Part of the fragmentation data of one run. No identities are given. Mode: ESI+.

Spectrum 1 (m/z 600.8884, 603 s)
x <- c(598.3876, 537.1268, 431.9239, 430.9102, 396.8589, 362.9159, 294.9714, 226.9487, 200.9488, 158.9638)
abundance <- c(142, 129, 226, 199, 152, 314, 123, 999, 176, 273)

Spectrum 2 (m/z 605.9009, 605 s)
x <- c(475.2280, 363.2533, 352.9156, 336.9339, 310.9187, 265.9595, 233.9193, 226.9500, 200.9521, 158.9648)
abundance <- c(213, 186, 183, 518, 186, 393, 183, 509, 999, 216)

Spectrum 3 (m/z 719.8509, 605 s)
x <- c(362.9255, 312.2689, 310.9296, 294.9429, 243.9410, 242.9232, 226.9503, 175.9527, 158.9652, 157.0966)
abundance <- c(505, 163, 387, 307, 526, 284, 999, 165, 358, 177)

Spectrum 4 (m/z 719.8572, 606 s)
x <- c(498.9005, 471.9405, 379.9121, 378.9156, 311.0180, 243.9405, 226.9502, 215.0247, 200.9540, 158.9615)
abundance <- c(300, 208, 334, 361, 228, 215, 999, 205, 201, 361)

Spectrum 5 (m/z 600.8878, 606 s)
x <- c(498.9025, 430.9155, 362.9325, 331.0019, 326.8822, 261.1411, 228.9599, 226.9509, 196.1196, 158.9618)
abundance <- c(158, 366, 449, 129, 131, 129, 167, 999, 155, 150)

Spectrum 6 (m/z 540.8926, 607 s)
x <- c(431.3004, 408.8834, 362.9367, 349.1523, 242.9410, 226.9513, 201.9563, 200.9510, 158.9607, 129.9874)
abundance <- c(191, 134, 132, 139, 152, 377, 155, 999, 310, 312)

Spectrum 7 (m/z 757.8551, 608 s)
x <- c(566.8923, 488.8790, 430.9095, 420.8853, 352.9072, 294.9378, 227.9592, 226.9497, 158.9628, 150.1275)
abundance <- c(219, 228, 358, 358, 194, 216, 185, 999, 278, 280)

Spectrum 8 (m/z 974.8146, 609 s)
x <- c(702.8654, 634.8794, 568.9044, 566.8947, 499.8922, 498.9061, 430.9142, 362.9221, 226.9501, 158.9672)
abundance <- c(394, 615, 183, 999, 198, 402, 580, 806, 909, 412)

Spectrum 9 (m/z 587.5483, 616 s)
x <- c(587.5556, 516.8953, 406.9072, 350.9297, 323.1595, 321.2232, 228.9843, 226.9513, 200.9514, 158.9617)
abundance <- c(999, 81, 93, 84, 103, 79, 78, 395, 79, 172)

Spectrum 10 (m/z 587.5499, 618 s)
x <- c(587.5504, 452.1980, 362.9458, 265.9669, 256.0333, 247.0878, 226.9510, 200.9503, 158.9646, 90.9760)
abundance <- c(999, 81, 94, 138, 86, 89, 326, 218, 140, 100)

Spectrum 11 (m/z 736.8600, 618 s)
x <- c(704.9035, 634.8677, 566.8917, 498.9091, 463.8825, 430.9038, 362.9215, 265.9605, 226.9492, 158.9634)
abundance <- c(260, 276, 762, 375, 306, 589, 858, 276, 999, 597)

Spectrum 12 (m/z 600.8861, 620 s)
x <- c(498.9070, 475.1065, 434.8896, 431.9236, 430.9119, 362.9235, 294.9365, 230.9398, 226.9529, 158.9622)
abundance <- c(378, 175, 161, 161, 446, 508, 215, 206, 999, 166)

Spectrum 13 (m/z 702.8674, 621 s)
x <- c(431.9038, 430.9144, 363.9272, 362.9256, 294.9389, 227.9513, 226.9508, 164.9164, 158.9630, 129.9849)
abundance <- c(33, 129, 40, 319, 182, 54, 999, 37, 183, 34)

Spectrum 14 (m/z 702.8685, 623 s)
x <- c(634.8694, 562.3415, 430.9157, 363.9215, 362.9245, 294.9375, 227.9525, 226.9496, 200.9513, 158.9624)
abundance <- c(59, 42, 219, 41, 396, 207, 51, 999, 43, 195)

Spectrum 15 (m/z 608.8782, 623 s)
x <- c(521.3495, 441.4349, 336.9239, 268.9307, 265.9597, 226.9461, 200.9510, 164.0839, 158.9647, 129.9865)
abundance <- c(103, 128, 221, 92, 235, 215, 999, 120, 92, 195)

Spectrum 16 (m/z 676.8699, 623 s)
x <- c(449.8797, 430.8964, 362.9350, 336.9249, 334.9370, 305.1652, 265.9599, 226.9502, 200.9514, 158.9605)
abundance <- c(157, 147, 195, 387, 152, 154, 221, 399, 999, 339)

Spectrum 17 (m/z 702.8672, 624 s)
x <- c(430.9149, 362.9267, 295.9438, 294.9385, 265.9557, 256.9765, 228.9545, 227.9502, 226.9501, 158.9618)
abundance <- c(142, 356, 34, 81, 41, 42, 53, 87, 999, 223)

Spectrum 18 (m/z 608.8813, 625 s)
x <- c(472.8994, 447.9063, 430.9146, 404.9170, 388.8484, 375.9464, 336.9272, 226.9481, 200.9505, 129.9851)
abundance <- c(249, 142, 142, 291, 137, 157, 999, 293, 875, 244)

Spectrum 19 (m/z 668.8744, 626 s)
x <- c(666.5694, 665.5474, 498.8911, 431.9056, 430.9205, 363.9329, 362.9295, 226.9517, 200.9514, 158.9622)
abundance <- c(373, 198, 185, 183, 426, 330, 188, 999, 170, 476)

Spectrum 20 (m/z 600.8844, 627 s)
x <- c(532.8591, 465.0026, 430.9691, 430.9204, 362.9206, 354.9011, 294.9380, 226.9537, 158.9631, 92.9824)
abundance <- c(209, 209, 183, 822, 697, 186, 340, 999, 238, 180)

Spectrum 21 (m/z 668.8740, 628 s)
x <- c(666.5590, 665.5567, 566.8994, 534.5135, 498.9013, 483.9456, 430.9180, 362.9289, 226.9498, 200.9516)
abundance <- c(720, 530, 364, 262, 299, 258, 652, 571, 999, 357)

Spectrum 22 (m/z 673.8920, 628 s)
x <- c(636.1943, 609.3611, 571.1200, 336.9309, 333.9515, 265.9637, 232.9193, 226.9516, 200.9524, 149.0282)
abundance <- c(134, 125, 127, 279, 122, 704, 179, 673, 999, 138)

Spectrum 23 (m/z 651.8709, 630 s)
x <- c(649.4865, 407.2026, 401.9426, 362.9259, 277.2101, 265.9594, 243.9366, 227.9499, 226.9488, 200.9539)
abundance <- c(124, 124, 128, 178, 114, 217, 155, 122, 999, 338)

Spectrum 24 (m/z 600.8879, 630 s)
x <- c(566.9086, 561.3143, 498.9016, 430.9155, 395.9045, 362.9251, 336.9209, 294.9337, 226.9524, 158.9640)
abundance <- c(233, 156, 204, 425, 182, 630, 148, 287, 999, 425)

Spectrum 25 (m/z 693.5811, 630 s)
x <- c(693.5795, 691.7876, 421.9156, 410.8695, 407.2793, 352.9007, 226.9512, 216.9156, 200.9527, 158.9700)
abundance <- c(999, 201, 211, 198, 178, 178, 882, 331, 380, 172)

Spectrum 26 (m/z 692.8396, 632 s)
x <- c(690.7692, 404.9171, 379.9193, 352.9005, 315.1893, 289.0940, 265.9601, 226.9500, 216.9201, 158.9595)
abundance <- c(324, 410, 172, 244, 193, 166, 181, 999, 244, 199)

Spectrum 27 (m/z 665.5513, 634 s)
x <- c(665.5447, 663.5826, 472.9099, 430.9125, 421.9120, 362.9288, 265.9675, 226.9505, 175.0348, 158.9615)
abundance <- c(590, 187, 139, 220, 131, 263, 196, 999, 124, 237)

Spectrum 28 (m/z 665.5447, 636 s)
x <- c(665.5447, 663.4219, 500.9230, 430.9082, 352.8979, 294.9341, 265.9583, 227.9572, 226.9483, 158.9629)
abundance <- c(475, 220, 127, 215, 118, 237, 171, 118, 999, 462)

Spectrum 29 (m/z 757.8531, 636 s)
x <- c(755.4640, 556.8538, 488.8621, 437.1886, 430.9176, 420.8813, 362.9213, 333.9471, 226.9529, 90.9908)
abundance <- c(218, 195, 195, 192, 652, 245, 423, 334, 999, 189)

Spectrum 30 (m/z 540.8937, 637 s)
x <- c(362.9256, 269.1215, 230.9204, 226.9477, 201.9475, 200.9515, 174.9397, 135.0030, 132.9695, 129.9869)
abundance <- c(172, 121, 133, 243, 142, 999, 156, 236, 147, 213)

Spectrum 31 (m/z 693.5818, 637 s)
x <- c(693.5800, 488.8863, 437.1866, 430.9113, 420.8938, 352.9020, 226.9497, 216.9184, 200.9510, 90.9794)
abundance <- c(490, 185, 156, 225, 180, 270, 999, 268, 379, 215)

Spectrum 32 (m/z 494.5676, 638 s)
x <- c(494.5658, 442.8161, 270.3078, 265.9637, 252.8797, 242.8474, 226.9474, 201.1422, 158.9613, 141.1702)
abundance <- c(999, 122, 114, 107, 110, 110, 207, 110, 268, 129)

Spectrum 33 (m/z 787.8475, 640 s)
x <- c(447.8998, 430.9124, 401.8768, 378.8951, 362.9245, 352.9089, 283.1149, 226.9502, 216.9226, 158.9608)
abundance <- c(355, 451, 202, 224, 314, 202, 189, 999, 211, 263)

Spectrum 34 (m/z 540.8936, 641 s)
x <- c(289.0022, 276.9306, 270.9848, 237.1582, 226.9473, 222.9631, 200.9494, 158.9613, 142.9322, 129.9896)
abundance <- c(155, 133, 158, 168, 165, 138, 999, 133, 187, 229)

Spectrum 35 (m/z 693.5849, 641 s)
x <- c(693.5810, 570.8388, 434.9062, 421.9011, 362.9231, 354.2002, 352.8973, 294.9509, 226.9487, 200.9524)
abundance <- c(871, 163, 160, 166, 224, 182, 425, 176, 999, 160)

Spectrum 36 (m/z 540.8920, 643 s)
x <- c(265.9709, 243.9404, 226.9457, 201.9984, 200.9493, 197.9800, 163.0659, 158.9633, 135.0013, 129.9848)
abundance <- c(186, 174, 461, 174, 999, 171, 154, 340, 189, 225)

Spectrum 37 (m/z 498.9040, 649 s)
x <- c(496.5878, 268.1325, 227.9596, 226.9610, 160.9759, 159.9714, 158.9696, 158.1026, 151.0754, 90.9803)
abundance <- c(67, 52, 52, 524, 43, 94, 999, 44, 43, 123)

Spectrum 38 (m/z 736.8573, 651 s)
x <- c(634.8832, 566.8800, 509.2312, 498.8981, 431.9071, 430.9109, 362.9239, 329.2309, 294.9413, 226.9500)
abundance <- c(179, 274, 174, 326, 258, 472, 500, 160, 157, 999)

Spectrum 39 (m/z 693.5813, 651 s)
x <- c(489.4242, 434.8886, 421.9051, 352.8972, 227.9482, 226.9480, 218.9221, 216.9182, 201.9551, 158.9639)
abundance <- c(403, 429, 493, 461, 365, 999, 422, 743, 378, 589)

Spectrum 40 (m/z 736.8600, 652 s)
x <- c(675.5547, 566.8907, 498.9145, 430.9141, 362.9205, 294.9372, 265.9575, 227.9512, 226.9499, 158.9649)
abundance <- c(186, 334, 237, 657, 365, 348, 206, 223, 999, 209)

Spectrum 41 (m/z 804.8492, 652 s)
x <- c(770.8359, 608.8911, 605.9187, 498.9035, 430.9138, 362.9272, 336.9218, 294.9394, 227.9533, 226.9499)
abundance <- c(166, 148, 162, 357, 378, 410, 144, 203, 154, 999)

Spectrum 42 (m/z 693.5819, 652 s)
x <- c(693.5780, 420.8774, 412.8524, 362.9349, 352.8990, 265.9672, 226.9519, 216.9218, 158.9628, 90.9909)
abundance <- c(999, 153, 148, 225, 237, 210, 509, 371, 218, 153)

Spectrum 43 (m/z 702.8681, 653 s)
x <- c(498.9032, 461.0207, 430.9145, 363.9259, 363.1303, 362.9254, 294.9375, 228.9470, 226.9505, 158.9632)
abundance <- c(46, 27, 108, 27, 25, 183, 90, 26, 999, 165)

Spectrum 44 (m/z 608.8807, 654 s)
x <- c(575.0997, 472.9293, 446.8796, 430.9114, 404.9128, 401.9475, 336.9263, 265.9582, 226.9498, 200.9513)
abundance <- c(172, 248, 209, 240, 415, 198, 666, 372, 353, 999)

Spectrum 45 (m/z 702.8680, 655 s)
x <- c(498.9013, 431.9153, 430.9113, 364.9305, 363.9270, 362.9255, 294.9372, 227.9553, 226.9496, 158.9635)
abundance <- c(28, 30, 52, 86, 54, 358, 114, 29, 999, 105)

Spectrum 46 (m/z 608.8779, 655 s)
x <- c(606.4224, 475.2991, 404.9091, 362.9202, 336.9219, 265.9596, 242.9341, 226.9483, 200.9500, 158.9696)
abundance <- c(210, 184, 345, 177, 940, 532, 243, 286, 999, 200)

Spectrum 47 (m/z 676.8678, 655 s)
x <- c(472.9160, 469.9331, 407.3544, 404.9416, 404.9108, 401.9386, 362.9304, 336.9258, 265.9640, 226.9511)
abundance <- c(288, 380, 203, 406, 459, 252, 298, 534, 688, 999)

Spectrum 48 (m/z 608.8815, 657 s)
x <- c(404.9290, 395.1741, 362.9263, 336.9280, 268.9361, 266.0108, 265.9652, 226.9530, 200.9522, 159.9735)
abundance <- c(246, 170, 198, 784, 176, 184, 265, 366, 999, 195)

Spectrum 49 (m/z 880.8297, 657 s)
x <- c(744.8552, 741.8911, 608.8862, 566.8903, 540.8984, 498.8891, 469.9182, 430.9077, 362.9217, 226.9494)
abundance <- c(354, 371, 762, 271, 261, 295, 240, 306, 330, 999)

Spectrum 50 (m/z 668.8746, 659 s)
x <- c(666.5464, 665.5541, 634.8762, 566.9009, 431.9198, 430.9138, 362.9274, 227.9550, 226.9516, 158.9613)
abundance <- c(165, 215, 144, 144, 233, 570, 296, 226, 999, 172)

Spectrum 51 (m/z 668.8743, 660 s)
x <- c(666.5592, 665.5416, 634.8911, 566.8886, 498.8963, 465.2320, 430.9147, 362.9241, 226.9502, 158.9620)
abundance <- c(394, 332, 465, 316, 549, 199, 534, 614, 999, 264)

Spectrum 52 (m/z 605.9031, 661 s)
x <- c(474.0520, 351.0107, 320.2599, 265.9592, 242.9287, 237.1381, 226.9499, 200.9512, 129.9883, 128.9524)
abundance <- c(232, 198, 239, 458, 330, 205, 999, 975, 232, 205)

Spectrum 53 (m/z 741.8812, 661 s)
x <- c(472.9138, 434.9165, 404.9150, 401.9307, 336.9291, 294.9359, 265.9593, 226.9514, 200.9494, 197.9743)
abundance <- c(263, 192, 200, 220, 222, 162, 944, 999, 324, 167)

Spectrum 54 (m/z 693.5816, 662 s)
x <- c(693.5864, 498.9132, 405.9244, 336.9289, 268.9492, 266.9879, 226.9794, 226.9533, 216.9186, 200.9520)
abundance <- c(588, 179, 171, 280, 160, 184, 206, 999, 369, 294)

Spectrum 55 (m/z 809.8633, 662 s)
x <- c(702.8897, 407.2395, 404.9157, 401.9423, 362.9311, 333.9400, 265.9615, 226.9529, 172.0591, 150.1283)
abundance <- c(284, 240, 311, 228, 410, 207, 700, 441, 225, 999)

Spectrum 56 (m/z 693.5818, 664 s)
x <- c(693.5771, 691.7889, 690.7829, 362.9235, 352.8978, 226.9505, 218.9319, 216.9218, 200.9515, 158.9634)
abundance <- c(472, 161, 253, 266, 179, 999, 158, 256, 287, 290)

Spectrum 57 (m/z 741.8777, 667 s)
x <- c(604.5411, 474.9341, 404.9077, 401.9357, 362.9283, 336.9272, 265.9604, 226.9501, 200.9565, 158.9628)
abundance <- c(198, 174, 539, 247, 301, 737, 353, 999, 423, 381)

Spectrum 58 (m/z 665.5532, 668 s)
x <- c(665.5511, 566.8810, 524.8253, 362.9192, 356.1690, 352.8987, 294.9422, 265.9562, 226.9504, 158.9608)
abundance <- c(560, 239, 206, 484, 224, 206, 242, 303, 999, 270)

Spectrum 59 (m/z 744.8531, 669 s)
x <- c(605.9147, 472.8984, 470.9183, 469.9227, 430.8984, 404.9168, 401.9386, 362.9256, 336.9233, 226.9461)
abundance <- c(189, 999, 189, 564, 302, 224, 482, 280, 495, 586)

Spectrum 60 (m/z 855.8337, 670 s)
x <- c(584.0846, 515.9035, 498.8963, 447.9078, 430.9113, 362.9254, 243.9345, 242.9205, 226.9473, 158.9625)
abundance <- c(221, 179, 298, 264, 201, 372, 236, 233, 999, 204)

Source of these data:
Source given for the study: Scleractinia
Instrument: maXis
Preparation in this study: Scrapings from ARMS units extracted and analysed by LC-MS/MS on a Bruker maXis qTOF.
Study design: Scrapings from autonomous reef monitoring structures (ARMS) deployed around Papua New Guinea along a known pH gradient were profiled by LC-MS. The study aims to relate the metabolomes of the reef communities to the pH gradient.
Method: maXis qTOF LC-MS
Material: ARMS unit scrapings
Setting: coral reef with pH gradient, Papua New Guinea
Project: Papua New Guinea pH gradient ARMS
Keywords: marine, coral, ARMS
